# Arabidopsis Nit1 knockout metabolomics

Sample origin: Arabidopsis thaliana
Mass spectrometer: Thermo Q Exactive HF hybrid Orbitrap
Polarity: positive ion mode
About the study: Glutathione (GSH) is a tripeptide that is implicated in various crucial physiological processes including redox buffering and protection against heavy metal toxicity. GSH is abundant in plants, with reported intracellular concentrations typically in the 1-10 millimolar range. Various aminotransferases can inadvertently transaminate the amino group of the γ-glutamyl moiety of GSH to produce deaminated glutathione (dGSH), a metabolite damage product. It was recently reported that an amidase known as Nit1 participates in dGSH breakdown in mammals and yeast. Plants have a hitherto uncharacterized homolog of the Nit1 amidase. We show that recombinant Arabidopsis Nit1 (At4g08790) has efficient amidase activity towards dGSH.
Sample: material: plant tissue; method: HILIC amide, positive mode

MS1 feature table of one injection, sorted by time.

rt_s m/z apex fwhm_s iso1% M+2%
130 298.0971 2.2e8 4 11 4
130 144.9823 2.4e7 7 5 44
132 359.1704 1.2e7 3 19 3
134 102.0551 1.6e7 4 - -
137 352.1507 2.9e7 5 16 2
137 369.1184 1.9e7 10 19 5
139 127.0503 2.0e7 5 5 1
141 103.0577 1.4e7 3 5 4
141 169.1898 3.5e7 2 6 -
142 310.1651 4.8e8 3 17 2
142 251.0916 1.1e7 2 14 -
146 150.1427 2.2e8 3 8 -
146 91.0693 9.8e6 3 4 -
147 436.1817 9.1e7 4 20 4
149 147.0475 1.1e8 4 6 4
149 119.0527 2.0e7 4 5 4
149 165.0581 1.3e8 4 7 5
150 292.1030 1.9e7 5 13 2
151 298.0972 3.5e7 7 11 1
151 180.0868 1.0e7 7 7 -
152 128.1434 1.1e7 3 9 -
152 102.1278 2.0e8 1 - -
153 207.1382 3.1e7 7 14 1
153 404.2283 2.4e7 7 20 3
153 302.1237 1.6e7 6 13 -
153 225.1487 1.4e7 7 14 -
154 102.1278 4.8e8 3 0 -
154 103.1311 3.2e7 3 3 -
154 127.0503 1.0e7 5 - -
155 61.0399 1.3e7 2 - -
157 191.1432 1.0e7 4 13 -
157 81.0336 1.4e7 2 - -
158 61.0399 2.0e7 3 1 -
159 278.1237 1.2e8 5 13 2
159 81.0336 2.1e7 4 5 -
159 247.1079 1.0e7 9 14 -
160 61.0399 1.8e7 4 - -
164 354.0679 6.8e7 5 13 8
164 369.1184 1.0e7 6 19 3
168 225.0759 6.6e8 9 12 1
168 207.0654 3.1e8 9 12 -
168 425.0847 1.6e7 4 21 7
168 175.0391 9.4e6 2 - -
168 387.1289 1.7e7 9 18 3
171 404.1555 1.1e8 8 - -
173 405.1589 1.9e7 8 17 -
173 74.0965 1.3e7 1 7 -
176 278.1237 8.1e7 7 12 2
176 130.0863 1.1e7 2 6 -
177 81.0336 1.3e7 6 6 -
178 207.1381 1.8e8 5 14 1
178 387.2016 2.7e7 7 20 3
178 147.0951 2.6e7 2 7 34
178 404.2282 2.2e7 6 21 -
178 225.1486 1.5e7 5 15 -
178 216.1232 1.4e7 6 12 -
178 95.0856 1.3e7 3 7 -
178 135.1169 1.1e7 4 11 -
180 60.0810 1.6e7 1 8 -
181 60.0811 2.8e7 2 5 -
182 160.0758 5.3e7 1 11 -
182 118.1227 2.6e7 2 7 -
183 113.1635 4.5e7 3 5 -
184 104.1069 3.3e9 2 0 -
185 105.1102 2.1e8 4 2 -
185 270.2025 1.8e8 2 10 1
188 103.0579 3.1e7 2 - -
190 207.1382 3.8e7 8 14 1
190 387.2016 1.0e7 5 - -
193 354.0679 2.1e7 6 12 8
193 147.0475 1.2e7 9 - -
193 100.0758 9.9e6 4 - -
194 100.1122 2.8e7 3 7 -
194 240.1444 2.1e7 12 9 1
194 164.0741 1.6e7 9 7 -
194 223.1178 1.0e7 11 - -
195 231.1164 1.2e7 33 - -
196 193.0497 1.3e7 6 10 -
197 209.1538 1.9e7 8 13 -
197 355.1027 1.9e7 9 18 3
197 151.0425 1.1e7 3 5 4
197 220.1181 5.4e8 6 10 1
198 130.0500 1.1e7 14 - -
201 225.0758 3.9e8 7 12 1
201 207.0654 1.7e8 7 12 1
201 404.1555 5.9e7 6 18 4
201 425.0847 1.7e7 7 18 8
201 130.0500 1.2e7 3 - -
201 387.1289 1.1e7 7 14 -
201 128.0819 1.7e7 1 4 -
202 128.0819 9.3e6 2 8 -
205 404.2282 2.1e7 7 22 -
205 225.1484 1.5e7 9 14 -
207 207.1381 8.6e7 9 15 1
207 138.0551 2.1e7 7 7 1
208 387.2017 1.3e7 9 - -
210 162.0551 3.1e7 6 10 -
212 130.0652 3.8e7 3 9 -
213 162.0551 1.5e7 3 - -
215 159.0442 1.4e7 6 11 -
